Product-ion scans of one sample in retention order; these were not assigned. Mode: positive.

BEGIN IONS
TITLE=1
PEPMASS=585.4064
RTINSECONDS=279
159.064 44
160.068 56
166.092 54
172.076 44
202.114 47
216.095 44
260.143 47
270.190 39
272.189 40
286.182 82
288.195 176
289.202 42
296.193 111
298.216 999
299.216 169
314.217 149
367.249 54
568.128 39
END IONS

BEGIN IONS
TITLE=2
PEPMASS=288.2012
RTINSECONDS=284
146.061 37
147.069 52
175.065 371
176.067 42
186.056 46
188.072 74
189.078 20
202.086 15
286.185 50
288.199 999
END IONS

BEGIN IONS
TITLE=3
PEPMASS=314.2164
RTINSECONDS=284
146.062 64
158.060 140
159.068 571
160.074 139
162.057 85
172.077 317
173.084 59
175.064 207
176.072 120
183.070 68
184.076 234
185.081 73
188.071 98
198.091 96
202.087 81
216.104 94
296.201 83
314.213 999
END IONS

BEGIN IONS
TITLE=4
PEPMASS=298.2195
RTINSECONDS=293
158.059 20
159.068 436
160.074 38
162.058 26
168.082 33
172.077 299
173.077 40
183.068 24
184.076 295
185.086 127
186.088 101
188.069 33
198.094 55
200.101 20
210.090 27
211.098 22
296.198 74
298.217 999
END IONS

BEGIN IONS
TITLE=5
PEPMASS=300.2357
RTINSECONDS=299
159.068 210
160.075 27
172.077 128
173.081 29
184.076 97
185.083 56
186.088 25
298.217 317
300.234 999
END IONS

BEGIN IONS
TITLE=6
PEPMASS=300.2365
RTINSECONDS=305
159.069 199
160.072 31
168.082 11
172.076 140
173.082 33
184.076 161
185.083 68
186.089 33
198.090 13
298.218 351
300.234 999
END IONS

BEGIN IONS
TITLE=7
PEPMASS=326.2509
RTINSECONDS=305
146.063 25
159.069 145
160.076 118
162.056 34
172.076 346
173.080 147
175.061 25
183.068 26
184.077 107
185.083 75
186.086 43
198.092 149
199.096 66
200.100 25
210.090 37
212.112 32
324.232 298
326.249 999
END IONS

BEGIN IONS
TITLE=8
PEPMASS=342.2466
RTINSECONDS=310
158.059 118
159.068 402
160.074 69
172.076 276
173.087 50
175.065 78
184.077 145
186.089 85
188.069 65
196.074 104
198.090 87
200.106 63
228.139 63
252.135 46
322.218 69
324.238 108
340.225 185
342.243 999
END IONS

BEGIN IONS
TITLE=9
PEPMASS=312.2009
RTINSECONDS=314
143.092 170
146.061 396
147.069 177
159.087 196
170.094 320
172.072 162
174.053 302
175.063 999
184.075 215
186.082 298
187.063 185
188.069 754
189.076 219
198.086 226
200.066 177
209.093 192
214.084 253
272.195 155
END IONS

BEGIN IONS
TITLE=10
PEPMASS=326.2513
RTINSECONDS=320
101.026 198
140.980 248
146.066 231
156.085 182
159.069 347
172.077 999
173.080 264
174.070 347
182.092 330
184.077 429
185.080 322
186.087 248
190.030 206
198.093 405
257.179 173
264.260 264
312.214 182
324.235 487
END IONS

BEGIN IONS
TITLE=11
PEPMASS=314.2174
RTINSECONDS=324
132.045 65
147.070 114
159.065 57
162.058 53
171.073 46
173.054 45
174.056 85
175.063 308
176.068 130
186.057 170
188.070 293
189.084 45
198.086 52
200.069 43
201.076 53
226.093 53
312.206 140
314.213 999
END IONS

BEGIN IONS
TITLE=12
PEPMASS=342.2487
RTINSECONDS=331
110.101 204
146.059 153
147.062 138
158.051 148
159.070 189
162.072 270
172.067 158
173.072 234
175.059 999
184.067 148
186.049 173
188.075 479
212.103 153
214.088 153
228.117 143
268.172 148
282.160 158
340.239 209
END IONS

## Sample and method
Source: Pseudomonas aeruginosa
Acquired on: microTOF LC
Strain: PA14
Genotype: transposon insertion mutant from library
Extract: ethyl acetate/methanol
Dataset: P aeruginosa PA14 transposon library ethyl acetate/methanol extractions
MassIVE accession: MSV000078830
